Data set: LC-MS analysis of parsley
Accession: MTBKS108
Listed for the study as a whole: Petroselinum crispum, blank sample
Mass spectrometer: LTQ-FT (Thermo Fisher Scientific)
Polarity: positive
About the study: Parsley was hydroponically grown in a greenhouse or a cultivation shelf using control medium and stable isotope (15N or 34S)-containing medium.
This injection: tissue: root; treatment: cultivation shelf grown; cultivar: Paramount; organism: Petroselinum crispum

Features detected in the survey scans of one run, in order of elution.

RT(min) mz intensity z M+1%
11.32 466.7339 1.0e5 - -
11.32 616.6849 9.5e4 - -
11.32 634.6569 8.3e4 - -
11.32 680.6629 8.1e4 - -
11.32 296.8129 8.1e4 - -
11.32 516.7073 8.0e4 - -
11.32 432.7459 7.2e4 - -
11.32 868.5682 7.0e4 - -
11.32 510.7417 6.9e4 - -
11.32 702.6440 6.4e4 - -
11.32 1036.4919 6.3e4 - -
11.32 516.7496 6.3e4 - -
11.32 344.8167 5.6e4 - -
11.32 550.6957 5.6e4 - -
11.32 852.5554 5.4e4 - -
11.32 629.6757 5.1e4 - -
11.32 212.8508 4.7e4 - -
11.32 426.7800 4.7e4 - -
11.32 752.6605 4.2e4 - -
11.32 618.6827 3.9e4 - -
11.32 652.6829 3.8e4 - -
11.32 600.6689 3.7e4 - -
11.32 368.5750 3.0e4 - -
11.35 768.5919 1.1e5 - -
11.35 596.7009 1.1e5 - -
11.35 548.6974 1.1e5 - -
11.35 646.6746 1.0e5 - -
11.35 686.6284 9.2e4 - -
11.35 258.8572 9.1e4 - -
11.35 684.6728 9.0e4 - -
11.35 968.5057 8.7e4 - -
11.35 382.7726 8.4e4 - -
11.35 448.7621 8.3e4 - -
11.35 770.5895 7.6e4 - -
11.35 768.6343 7.2e4 - -
11.35 806.5484 5.9e4 - -
11.35 892.5069 5.8e4 - -
11.35 212.8519 5.3e4 - -
11.35 432.7879 5.3e4 - -
11.35 936.5575 5.2e4 - -
11.35 888.5400 4.8e4 - -
11.35 890.5102 4.6e4 - -
11.35 762.6259 4.5e4 - -
11.35 755.6181 4.2e4 - -
11.35 1020.5190 3.9e4 - -
11.35 846.5873 3.6e4 - -
11.35 832.5893 3.1e4 - -
11.35 860.5569 3.1e4 - -
11.35 938.5132 3.1e4 - -
11.35 698.6623 2.9e4 - -
11.35 854.5513 2.9e4 - -
11.37 552.8522 1.4e5 - -
11.37 886.5419 1.3e5 - -
11.37 802.5800 1.2e5 - -
11.37 970.5039 9.3e4 - -
11.37 502.5916 8.4e4 - -
11.37 1054.4649 7.4e4 - -
11.37 1052.4677 6.8e4 - -
11.37 789.7765 6.6e4 - -
11.37 612.7173 6.3e4 - -
11.37 394.8958 5.9e4 - -
11.37 460.7112 4.9e4 - -
11.37 686.6710 4.7e4 - -
11.37 602.7088 4.6e4 - -
11.37 425.2750 4.4e4 - -
11.37 368.5707 4.3e4 - -
11.37 804.5778 3.9e4 - -
11.37 972.5024 3.7e4 - -
11.37 1124.4091 3.3e4 - -
11.37 682.6594 3.0e4 - -
11.40 880.5758 1.3e5 - -
11.40 227.1157 1.3e5 - -
11.40 552.8619 1.3e5 - -
11.40 206.8849 1.1e5 - -
11.40 962.5399 1.1e5 1 37
11.40 311.0769 1.1e5 - -
11.40 189.1597 8.2e4 - -
11.40 189.1590 6.8e4 - -
11.40 630.6892 6.6e4 - -
11.40 395.0381 6.5e4 - -
11.40 546.7276 5.9e4 - -
11.40 1046.5019 5.4e4 - -
11.40 1353.9992 5.3e4 - -
11.40 478.9998 5.1e4 - -
11.40 462.7663 5.1e4 - -
11.40 1138.4271 5.0e4 - -
11.40 227.1146 5.0e4 - -
11.40 208.8840 4.9e4 - -
11.40 756.6171 3.8e4 - -
11.40 797.5997 3.6e4 - -
11.40 799.5941 3.6e4 - -
11.40 690.2116 3.4e4 - -
11.40 1136.4313 3.3e4 - -
11.40 374.8031 2.9e4 - -
11.43 691.0790 1.3e5 - -
11.43 548.9199 7.0e4 - -
11.43 714.6505 6.9e4 - -
11.43 1048.4993 6.0e4 - -
11.43 1348.9173 5.3e4 - -
11.43 966.5386 5.2e4 - -
11.43 668.6734 3.3e4 - -
11.43 1130.4637 3.1e4 - -
11.54 341.0260 9.2e4 - -
11.54 691.0874 6.0e4 - -
11.57 395.0585 8.2e4 - -
11.57 789.8103 3.4e4 - -
11.60 557.1112 6.3e4 - -
11.63 147.0757 6.8e4 - -
11.69 394.9083 1.3e5 - -
11.69 425.2837 9.8e4 - -
11.69 460.7248 9.3e4 - -
11.69 1343.8776 8.7e4 - -
11.69 750.9890 5.0e4 - -
11.69 448.2596 4.8e4 - -
11.69 609.5306 4.5e4 - -
11.69 449.9421 4.5e4 - -
11.69 493.1336 3.6e4 - -
11.72 394.9037 1.2e5 - -
11.72 921.7609 1.2e5 3 187
11.72 1105.6940 1.1e5 - -
11.72 368.5796 9.7e4 - -
11.72 845.0790 9.5e4 - -
11.72 481.7788 8.8e4 - -
11.72 480.4911 8.2e4 - -
11.72 873.7461 8.1e4 - -
11.72 841.1256 8.0e4 - -
11.72 518.0900 7.9e4 - -
11.72 780.3418 7.7e4 - -
11.72 559.4493 7.6e4 - -
11.72 482.1017 7.5e4 - -
11.72 615.7941 7.4e4 - -
11.72 483.0734 7.0e4 - -
11.72 634.7727 6.7e4 - -
11.72 479.8499 6.6e4 - -
11.72 926.9094 6.2e4 - -
11.72 520.3394 6.1e4 - -
11.72 677.2952 5.4e4 - -
11.72 1118.8663 5.4e4 - -
11.72 480.1702 4.7e4 - -
11.72 670.7090 4.4e4 - -
11.72 448.5391 3.5e4 - -
11.72 565.6096 3.4e4 - -
11.76 1122.3589 1.4e5 - -
11.76 512.2481 1.4e5 2 60
11.76 675.7512 1.3e5 - -
11.76 518.8378 1.3e5 - -
11.76 1382.0971 1.2e5 - -
11.76 1214.2398 1.1e5 - -
11.76 1203.5691 1.1e5 - -
11.76 1203.3220 1.1e5 - -
11.76 847.0697 1.1e5 - -
11.76 839.1615 1.0e5 - -
11.76 502.5927 1.0e5 - -
11.76 966.1216 8.6e4 - -
11.76 824.3881 8.5e4 3 105
11.76 1116.5262 8.2e4 3 151
11.76 873.0787 8.2e4 - -
11.76 971.1267 8.1e4 - -
11.76 394.8969 7.9e4 - -
11.76 520.7162 7.7e4 - -
11.76 450.5061 7.4e4 - -
11.76 1422.6730 7.3e4 - -
11.76 562.5126 6.8e4 - -
11.76 368.5763 6.7e4 - -
11.76 958.7670 6.1e4 - -
11.76 611.6042 5.9e4 - -
11.76 840.1424 5.8e4 - -
11.76 853.3745 5.1e4 2 79
11.76 451.0713 4.7e4 - -
11.76 957.1210 4.6e4 - -
11.76 690.2250 4.6e4 - -
11.76 520.9676 4.4e4 - -
11.76 559.8849 4.2e4 - -
11.76 450.2240 4.2e4 - -
11.76 1154.5306 4.0e4 - -
11.76 517.5929 4.0e4 - -
11.80 789.7878 1.3e5 - -
11.80 1125.8738 1.1e5 - -
11.80 846.0730 1.0e5 - -
11.80 1096.7758 1.0e5 - -
11.80 563.8357 9.8e4 - -
11.80 610.5657 9.8e4 - -
11.80 921.4129 9.0e4 - -
11.80 564.7212 8.1e4 - -
11.80 425.2789 7.9e4 - -
11.80 1165.5508 7.6e4 3 177
11.80 674.4837 7.5e4 - -
11.80 1365.3206 7.3e4 - -
11.80 878.9227 6.1e4 - -
11.80 516.2305 5.7e4 - -
11.80 861.7219 5.2e4 - -
11.80 1056.4836 5.2e4 - -
11.80 844.0868 4.3e4 - -
11.80 394.8906 4.3e4 - -
11.80 450.7885 4.2e4 - -
11.80 522.2286 4.2e4 - -
11.80 517.4687 4.1e4 - -
11.80 974.7533 4.0e4 - -
11.80 926.0723 3.2e4 - -
11.83 1315.9591 1.4e5 1 43
11.83 1243.5961 1.3e5 - -
11.83 1267.9417 1.3e5 - -
11.83 1315.8793 1.2e5 2 80
11.83 1133.2920 1.2e5 2 105
11.83 1170.3125 1.1e5 - -
11.83 1067.8386 1.1e5 3 106
11.83 1389.1609 1.1e5 - -
11.83 1206.0773 1.0e5 2 198
11.83 1239.8367 9.7e4 - -
11.83 394.9143 8.4e4 - -
11.83 1242.5966 7.2e4 - -
11.83 1280.1102 7.2e4 - -
11.83 293.1406 6.7e4 - -
11.83 1129.4103 6.4e4 - -
11.83 480.8124 6.0e4 - -
11.83 1124.4501 5.5e4 - -
11.83 745.5391 5.2e4 - -
11.83 1353.1446 5.0e4 - -
11.83 1312.8719 4.9e4 - -
11.83 749.4239 4.8e4 - -
11.83 910.4164 4.5e4 - -
11.83 564.2782 4.1e4 - -
11.83 294.1421 4.0e4 - -
11.83 939.4322 4.0e4 - -
11.83 127.3359 3.8e4 - -
11.83 293.1370 3.4e4 - -
11.87 502.6247 1.4e5 - -
11.87 1267.6062 1.4e5 - -
11.87 673.2207 1.4e5 - -
11.87 747.0877 1.3e5 - -
11.87 1279.6119 1.3e5 - -
11.87 518.4637 1.2e5 - -
11.87 1425.6793 1.0e5 - -
11.87 1413.6776 9.7e4 - -
11.87 483.7232 8.4e4 - -
11.87 1348.9169 8.3e4 - -
11.87 519.5874 8.1e4 2 72
11.87 1353.9998 7.6e4 - -
11.87 751.7738 7.4e4 - -
11.87 731.6863 7.3e4 - -
11.87 502.6192 7.3e4 - -
11.87 560.7579 6.9e4 - -
11.87 1060.7587 6.7e4 - -
11.87 671.9625 6.5e4 - -
11.87 731.3270 5.1e4 - -
11.87 561.6339 5.1e4 - -
11.87 960.9590 5.0e4 - -
11.87 517.3448 4.5e4 - -
11.87 514.7528 4.3e4 - -
11.87 614.3292 4.2e4 - -
11.87 1202.8783 4.0e4 - -
11.87 327.5547 3.8e4 - -
11.87 752.5604 3.5e4 - -
11.87 804.3565 3.5e4 - -
11.87 220.4331 3.4e4 - -
11.87 963.5335 3.4e4 - -
11.87 516.8495 3.3e4 - -
11.91 613.6922 9.3e4 - -
11.91 460.7187 9.2e4 - -
11.91 527.0722 4.0e4 - -
11.91 837.2084 3.1e4 - -
11.97 634.2717 1.1e5 - -
11.97 707.3068 7.9e4 2 63
12.00 394.9099 9.9e4 - -
12.00 537.1915 8.1e4 - -
12.00 425.2882 7.5e4 - -
12.00 368.5829 6.6e4 - -
12.00 258.1097 3.2e4 - -
12.03 586.2679 9.3e4 - -
12.03 1105.7063 6.7e4 - -
12.06 503.1712 6.7e4 - -
12.09 491.2076 9.2e4 - -
12.12 489.1924 6.4e4 - -
12.12 148.0599 5.8e4 - -
12.15 504.1553 8.0e4 - -
12.15 666.2078 6.8e4 - -
12.15 552.8905 6.3e4 - -
12.15 183.0852 3.8e4 - -
12.21 564.2125 4.4e4 - -
12.21 221.0417 4.3e4 - -
12.24 614.2655 4.5e4 - -
12.24 221.0410 3.2e4 - -
12.24 691.0461 3.1e4 - -
12.27 281.0627 3.3e4 - -
12.30 345.1383 4.1e4 - -
12.30 392.1246 3.2e4 - -
12.30 389.1229 3.1e4 - -
12.33 221.0421 5.8e4 - -
12.33 362.1651 3.2e4 - -
12.36 383.0947 1.1e5 1 15
12.36 996.3608 7.2e4 1 40
12.36 691.0628 6.3e4 - -
12.36 789.7875 3.5e4 - -
12.36 725.2100 3.2e4 - -
12.40 638.2136 1.1e5 1 25
12.40 345.1389 8.9e4 - -
12.40 624.2342 8.8e4 1 24
12.40 866.3348 8.7e4 1 34
12.40 614.3169 7.5e4 - -
12.40 552.8878 6.0e4 - -
12.40 281.0632 3.8e4 - -
12.40 994.3452 3.8e4 - -
12.40 789.8266 3.6e4 - -
12.40 594.2238 3.4e4 - -
12.40 527.1582 3.1e4 - -
12.43 649.2183 1.2e5 1 27
12.43 507.1917 1.1e5 1 18
12.43 885.2481 8.8e4 - -
12.43 343.1234 8.7e4 - -
12.43 864.3195 6.9e4 - -
12.43 614.3048 6.7e4 - -
12.43 691.0932 6.2e4 - -
12.43 441.1003 6.0e4 - -
12.43 552.8753 5.6e4 - -
12.43 1107.3223 5.4e4 - -
12.43 487.1657 5.3e4 - -
12.43 1155.4141 4.8e4 - -
12.43 381.0791 4.6e4 - -
12.43 637.2297 4.4e4 1 21
12.43 603.1530 4.4e4 - -
12.43 360.1497 4.1e4 - -
12.43 522.1913 3.7e4 1 19
12.43 770.2925 3.5e4 - -
12.46 505.1761 1.0e5 1 22
12.46 681.2306 8.2e4 - -
12.63 1189.4331 6.3e4 1 48
12.76 519.1774 5.8e4 - -
12.76 614.2515 2.9e4 - -
12.80 783.2168 8.3e4 1 23
12.80 1407.4280 6.7e4 1 53
12.80 490.1764 5.6e4 - -
12.80 831.3083 3.9e4 - -
12.83 614.2788 8.9e4 - -
12.83 552.8527 7.5e4 - -
12.83 691.0627 7.1e4 - -
12.83 289.0907 5.8e4 - -
12.83 1302.4674 5.3e4 - -
12.83 502.5983 4.5e4 - -
12.83 789.7831 3.9e4 - -
12.83 394.9002 3.2e4 - -
12.83 921.4028 2.9e4 - -
12.85 523.1865 1.2e5 1 24
12.85 780.2882 1.0e5 1 36
12.85 1108.3807 7.3e4 1 52
12.85 1288.4448 4.7e4 2 84
12.85 502.5918 4.5e4 - -
12.85 1027.8569 4.2e4 - -
12.85 446.1866 3.6e4 - -
12.85 1336.4704 3.0e4 - -
12.85 476.1970 3.0e4 - -
12.85 460.7137 2.9e4 - -
12.88 1189.4072 1.0e5 1 58
12.88 552.8615 8.9e4 - -
12.88 691.0753 8.5e4 - -
12.88 289.0916 7.3e4 - -
12.88 1189.9084 6.5e4 2 93
12.88 1124.1133 6.0e4 - -
12.88 502.6052 5.9e4 - -
12.88 789.7966 5.3e4 - -
12.88 1127.6378 4.8e4 - -
12.88 394.9060 4.7e4 - -
12.88 1279.4384 4.5e4 2 105
12.88 966.1219 3.5e4 - -
12.88 425.2829 3.4e4 - -
12.88 368.5791 3.2e4 - -
12.88 841.1254 2.9e4 - -
12.91 1009.3441 7.6e4 - -
12.91 1117.3866 7.5e4 2 119
12.91 668.2323 6.1e4 1 30
12.91 394.8951 3.4e4 - -
12.91 363.0675 3.2e4 - -
12.95 811.2711 1.2e5 1 33
12.95 1369.9737 6.3e4 2 151
12.95 973.3247 5.0e4 1 41
12.95 502.6145 4.2e4 - -
12.95 649.1981 3.8e4 1 35
12.95 365.1052 3.3e4 - -
12.98 1198.9142 1.1e5 1 35
12.98 614.2640 9.2e4 - -
12.98 552.8399 7.9e4 - -
12.98 829.2812 5.4e4 1 32
12.98 394.8861 3.8e4 - -
12.98 381.0733 3.5e4 - -
12.98 751.7728 3.5e4 - -
12.98 707.2209 3.3e4 - -
13.01 552.8477 3.8e4 - -
13.04 614.2913 9.2e4 - -
13.04 525.1214 7.4e4 1 19
13.04 1108.8825 7.1e4 1 27
13.04 394.9074 4.1e4 - -
13.04 1280.4407 3.2e4 - -
13.07 342.1393 5.3e4 - -
13.07 687.1741 4.7e4 1 34
13.07 867.2379 3.9e4 1 34
13.07 327.1168 3.3e4 - -
13.10 504.1920 8.1e4 1 25
13.10 361.1338 5.8e4 - -
13.10 666.2443 4.4e4 - -
13.10 846.3090 4.3e4 - -
13.10 789.8172 4.2e4 - -
